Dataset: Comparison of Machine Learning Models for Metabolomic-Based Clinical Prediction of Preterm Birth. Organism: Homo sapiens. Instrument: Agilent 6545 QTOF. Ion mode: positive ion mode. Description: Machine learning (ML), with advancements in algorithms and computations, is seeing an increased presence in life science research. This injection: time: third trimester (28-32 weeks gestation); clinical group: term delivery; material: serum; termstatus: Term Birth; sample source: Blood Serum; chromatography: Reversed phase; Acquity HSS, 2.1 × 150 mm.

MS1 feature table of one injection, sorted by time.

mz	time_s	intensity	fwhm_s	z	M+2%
188.564	224	8.5e2	2	-	-
300.148	224	8.5e2	2	-	-
242.033	224	7.7e2	4	-	-
122.545	224	6.9e2	6	-	-
297.093	224	6.1e2	3	-	-
365.125	224	5.9e2	2	-	-
90.976	224	5.6e2	17	-	-
281.174	224	5.2e2	2	-	-
200.164	224	3.3e3	3	1	-
249.070	224	1.2e3	3	-	-
169.086	224	9.8e2	6	-	-
192.073	224	6.9e2	2	-	-
241.015	224	6.7e2	4	-	-
317.090	224	5.5e2	5	-	-
205.104	224	5.3e2	6	-	-
130.531	224	5.1e2	4	-	-
105.070	224	4.7e2	3	-	-
383.137	224	4.5e2	2	-	-
335.157	224	1.0e3	4	-	-
151.076	224	6.0e2	3	-	-
272.119	225	5.5e2	6	-	-
133.538	225	5.3e2	9	-	-
193.094	225	1.4e3	4	-	-
653.361	225	8.0e2	4	-	-
243.083	225	7.5e2	3	-	-
252.134	226	1.3e3	3	-	-
303.141	226	1.3e3	9	-	-
249.120	226	6.2e2	3	-	-
365.176	226	6.0e2	7	-	-
159.112	226	3.3e3	3	1	-
352.221	226	5.9e2	3	-	-
245.099	226	1.6e3	3	-	-
330.178	226	1.5e3	3	-	-
249.157	226	5.1e2	5	-	-
319.135	227	1.8e3	3	-	-
140.107	227	1.8e3	3	-	-
155.107	227	1.5e3	3	-	-
239.139	227	8.9e2	4	-	-
190.084	227	2.9e3	3	1	-
343.031	227	1.8e3	3	-	-
185.079	227	1.7e3	4	-	-
283.166	227	6.9e2	4	-	-
269.139	227	4.9e2	3	-	-
239.046	227	4.8e2	4	-	-
388.183	228	9.3e2	5	-	-
144.102	228	2.6e3	4	-	-
168.100	228	9.6e2	4	-	-
205.084	229	1.5e3	3	-	-
432.209	229	6.2e2	3	-	-
344.157	229	6.2e2	4	-	-
236.090	229	5.0e2	7	-	-
98.097	229	4.5e2	3	-	-
178.084	229	3.2e3	3	-	-
125.107	229	1.7e3	4	-	-
193.084	229	1.7e3	5	-	-
112.533	229	5.2e2	4	-	-
221.078	229	2.5e3	4	-	-
139.075	229	7.5e2	5	-	-
156.102	229	5.6e2	4	-	-
464.235	229	5.0e2	3	-	-
158.154	230	1.3e3	3	-	-
174.058	230	8.6e2	3	-	-
197.127	230	6.6e2	4	-	-
315.147	230	5.8e2	4	3	-
123.116	230	4.9e2	6	-	-
167.068	230	4.8e2	5	-	-
169.133	230	9.6e2	3	-	-
272.122	230	6.3e2	6	-	-
177.052	230	6.1e2	2	-	-
197.078	230	2.7e3	7	-	-
295.130	230	9.3e2	4	-	-
240.121	230	7.9e2	4	-	-
291.131	230	6.9e2	4	-	-
294.133	231	2.8e3	4	-	-
243.120	231	2.3e3	8	1	-
483.256	231	2.1e3	16	1	-
111.080	231	1.3e3	4	-	-
182.034	231	1.2e3	3	-	-
134.547	231	9.6e2	6	-	-
160.053	231	9.0e2	4	-	-
248.127	231	5.6e2	4	-	-
229.140	231	5.5e2	3	-	-
153.091	231	4.9e2	5	-	-
269.099	231	4.5e2	19	-	-
361.172	231	7.2e2	3	-	-
152.107	231	4.7e2	11	-	-
505.301	232	1.5e3	11	-	-
237.109	232	1.2e3	3	-	-
115.075	232	4.8e2	8	-	-
225.073	232	1.6e3	5	-	-
90.008	232	1.1e3	31	-	-
215.089	232	8.2e2	5	-	-
295.078	232	5.1e2	3	-	-
556.309	232	6.2e2	8	-	-
370.106	232	4.6e2	2	-	-
180.100	233	1.1e3	11	-	-
524.283	233	8.8e2	3	-	-
195.063	233	5.5e2	13	-	-
299.146	233	8.4e2	6	-	-
123.091	233	5.8e2	4	-	-
